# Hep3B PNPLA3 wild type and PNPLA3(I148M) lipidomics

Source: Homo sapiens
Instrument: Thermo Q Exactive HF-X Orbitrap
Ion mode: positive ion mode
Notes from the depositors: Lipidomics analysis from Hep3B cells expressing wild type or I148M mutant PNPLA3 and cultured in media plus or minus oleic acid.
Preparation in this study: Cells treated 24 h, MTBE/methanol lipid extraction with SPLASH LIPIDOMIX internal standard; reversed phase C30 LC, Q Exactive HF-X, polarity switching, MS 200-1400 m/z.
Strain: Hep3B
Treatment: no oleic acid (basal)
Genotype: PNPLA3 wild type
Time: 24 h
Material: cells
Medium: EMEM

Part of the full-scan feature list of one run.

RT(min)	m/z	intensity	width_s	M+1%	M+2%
19.83	870.754	7.1e7	5	59	-
19.86	998.816	1.2e7	5	73	-
19.88	782.723	2.0e7	5	52	15
19.89	884.769	2.8e7	6	64	-
19.91	910.785	2.0e7	11	69	-
19.91	877.725	1.0e7	13	61	-
19.92	858.754	1.1e7	5	-	-
19.94	972.801	1.3e7	4	64	-
19.94	1423.036	9.5e6	10	96	46
19.95	860.770	1.6e8	12	61	21
19.95	948.801	1.2e8	5	72	27
19.95	839.709	1.1e7	11	58	20
19.97	834.754	3.0e8	7	62	19
19.97	563.503	7.9e6	7	40	10
19.97	535.472	7.9e6	7	40	-
19.98	922.785	3.3e8	5	67	-
19.98	808.738	2.4e8	6	57	17
19.98	927.741	9.9e6	5	55	-
20.00	813.693	8.5e6	8	56	26
20.01	896.769	2.6e8	4	63	-
20.01	782.723	7.0e7	5	53	14
20.01	901.725	8.3e6	5	69	-
20.04	974.816	1.8e7	6	72	-
20.04	1000.832	8.5e6	7	77	37
20.05	886.785	6.1e7	7	67	26
20.05	936.801	1.2e7	9	58	-
20.07	820.738	4.3e7	5	56	-
20.07	865.725	7.7e6	7	58	21
20.10	950.816	7.2e7	8	69	-
20.11	929.756	1.5e7	6	62	22
20.14	924.801	3.0e8	6	68	25
20.14	903.741	1.8e7	5	68	22
20.14	912.800	1.4e7	7	64	23
20.16	898.785	5.1e8	5	65	22
20.16	976.831	1.8e7	4	77	27
20.16	797.742	7.5e6	5	-	-
20.17	1755.537	8.1e6	4	132	85
20.19	872.770	1.6e8	4	63	-
20.19	879.740	1.5e7	5	49	20
20.19	1729.522	8.2e6	4	129	-
20.20	1686.554	1.9e7	4	138	65
20.20	1731.534	1.8e7	5	-	-
20.20	878.798	8.0e6	5	-	-
20.22	829.798	5.0e8	5	54	15
20.22	575.503	5.1e7	12	42	-
20.22	1705.521	4.5e7	5	113	72
20.22	1660.536	3.8e7	4	114	66
20.22	570.546	3.4e7	4	43	-
20.22	603.534	3.0e7	6	45	12
20.22	828.791	2.9e7	5	-	-
20.23	848.769	1.5e9	9	61	19
20.23	1679.506	9.0e7	5	115	66
20.23	1634.521	2.5e7	4	119	59
20.25	1653.490	1.2e8	5	107	67
20.26	822.754	1.6e9	6	57	17
20.26	549.487	9.9e7	8	41	-
20.26	577.518	6.4e7	7	41	10
20.26	827.709	1.4e7	8	72	36
20.28	1627.474	9.1e7	5	117	67
20.28	523.472	7.8e7	6	34	7
20.29	796.738	5.7e8	5	57	16
20.29	1601.459	5.1e7	4	105	67
20.29	551.503	4.6e7	6	44	8
20.29	1575.442	1.9e7	4	102	54
20.29	976.832	1.3e7	6	-	-
20.30	950.816	7.7e7	4	65	22
20.30	801.694	7.6e6	6	53	-
20.32	601.518	1.8e7	6	47	-
20.32	886.785	1.1e7	7	-	-
20.32	1757.552	7.3e6	9	113	59
20.33	874.785	8.9e8	6	62	21
20.33	924.801	9.8e7	5	64	-
20.33	1732.540	2.3e7	6	63	-
20.35	879.741	1.5e7	10	59	25
20.38	898.785	3.4e7	5	67	-
20.38	938.816	2.0e7	7	65	28
20.38	853.725	1.6e7	17	56	-
20.41	900.801	3.3e8	13	64	22
20.41	810.754	5.9e7	5	55	14
20.41	905.756	1.0e7	6	66	19
20.42	912.801	2.3e7	7	63	-
20.45	888.801	3.8e8	5	66	22
20.45	886.785	1.3e7	5	54	-
20.45	893.756	9.9e6	5	71	20
20.45	1719.537	7.2e6	9	125	75
20.47	867.740	2.1e7	6	55	24
20.47	1734.556	1.5e7	4	60	34
20.47	977.835	1.2e7	8	-	-
20.48	862.785	8.9e8	6	62	20
20.48	1707.538	2.3e7	4	123	73
20.48	589.518	1.8e7	6	41	-
20.50	563.503	3.4e7	6	43	9
20.50	1681.521	2.6e7	4	112	66
20.51	836.770	7.3e8	5	58	17
20.51	950.816	5.6e7	5	71	-
20.51	841.725	1.6e7	6	63	22
20.51	1655.506	1.6e7	4	128	85
20.53	537.487	1.3e7	5	39	11
20.53	1629.491	7.5e6	4	112	58
20.54	810.754	2.0e8	4	55	15
20.56	924.801	8.6e7	4	64	-
20.56	914.816	4.2e7	11	66	25
20.56	815.709	7.1e6	5	52	22
20.57	978.848	1.3e8	5	73	28
20.57	1002.848	9.3e6	5	84	-
20.60	952.832	4.6e8	5	69	25
20.60	957.787	1.8e7	5	71	19
20.60	973.762	6.9e6	4	59	21
20.63	926.817	2.6e8	6	65	22
20.63	940.831	1.5e7	6	66	27
20.63	931.772	9.9e6	5	69	19
20.65	369.351	3.2e7	4	30	-
20.65	714.618	2.6e7	4	64	17
20.65	1004.863	1.1e7	6	75	37
20.65	1411.201	7.3e6	4	110	-
20.66	907.772	2.1e7	4	67	26
20.66	930.832	1.6e7	4	31	30
20.66	825.774	1.2e7	4	-	-
20.66	1600.405	1.2e7	4	45	-
20.66	958.840	7.0e6	4	58	-
20.68	902.817	1.4e9	5	66	22
20.68	1787.599	4.2e7	4	120	67
20.68	1811.601	7.6e6	4	107	104
20.69	1761.585	9.9e7	4	116	82
20.69	881.756	2.2e7	6	57	21
20.71	876.801	2.6e9	6	61	21
20.71	603.534	8.5e7	6	41	11
20.71	900.801	4.3e7	5	62	-
20.72	1735.569	1.8e8	4	123	80
20.73	1709.553	1.8e8	4	125	79
20.75	577.519	1.7e8	7	39	9
20.76	850.785	2.5e9	5	59	18
20.76	1683.537	2.1e8	4	124	76
20.76	855.741	1.8e7	7	66	22
20.76	858.084	8.0e6	5	-	-
20.76	1689.493	7.7e6	5	50	-
20.78	1657.522	1.3e8	4	119	69
20.79	551.503	1.3e8	6	40	8
20.81	824.770	1.3e9	5	57	18
20.81	1631.506	6.6e7	4	118	66
20.81	549.487	9.0e6	6	40	-
20.82	829.725	1.8e7	5	60	31
20.82	579.535	1.6e7	4	39	11
20.82	523.472	9.9e6	4	38	-
20.84	902.817	3.7e8	5	-	-
20.84	952.832	2.4e7	5	64	-
20.85	966.848	9.5e6	5	53	21
20.85	907.771	7.3e6	9	61	-
20.87	881.756	1.2e7	5	66	26
20.87	926.817	1.1e7	5	-	-
20.88	940.831	1.2e7	7	70	-
20.91	916.832	2.6e8	5	69	24
20.91	928.832	1.5e8	8	67	24
20.91	838.785	1.2e8	5	58	17
20.91	954.848	1.0e8	6	74	-
20.91	369.351	3.0e7	4	34	5
20.91	690.618	1.3e7	4	52	-
20.91	1363.204	8.0e6	4	96	51
20.93	617.550	1.2e7	4	42	14
20.94	895.772	2.7e7	5	52	19
20.94	911.745	7.1e6	5	63	24
20.96	890.817	8.3e8	5	63	21
20.96	1763.600	1.4e7	4	115	78
20.96	914.817	7.4e6	5	-	-
20.97	591.534	2.2e7	7	50	10
20.97	1737.585	1.8e7	4	110	74
21.00	864.801	7.6e8	6	63	20
21.00	869.756	2.4e7	7	65	19
21.00	1711.569	1.7e7	5	122	79
21.00	716.633	7.2e6	5	37	-
21.01	565.518	1.8e7	5	40	8
21.01	1685.553	1.0e7	5	111	74
21.01	920.825	8.1e6	5	63	19
21.03	838.785	3.5e8	5	57	18
21.05	843.740	1.5e7	5	56	20
21.05	952.832	1.4e7	5	64	-
21.06	980.863	8.8e7	7	71	27
21.08	1006.879	2.3e7	10	78	36
21.08	942.847	1.6e7	14	72	-
21.09	369.351	2.7e7	4	29	-
21.09	742.649	2.5e7	4	54	17
21.10	681.650	1.4e7	63	-	-
21.12	930.848	7.2e8	4	66	24
21.12	957.862	2.6e7	7	52	22
21.12	935.803	2.2e7	4	63	25
21.12	986.872	7.3e6	4	59	-
21.13	1843.663	1.2e7	4	113	74
21.15	1817.647	3.2e7	4	131	81
21.15	631.565	2.6e7	6	47	13
21.15	960.856	8.3e6	5	65	23
21.16	904.832	1.8e9	6	64	21
21.16	1791.632	7.9e7	4	130	85
21.16	909.788	3.1e7	6	57	20
21.18	928.832	2.3e7	4	60	-
21.18	603.534	1.4e7	8	37	-
21.19	1765.616	8.3e7	4	117	79
21.19	605.550	6.9e7	6	41	12
21.22	878.817	2.1e9	5	61	20
21.22	1739.600	1.0e8	4	133	81
21.22	577.519	4.5e7	7	42	-
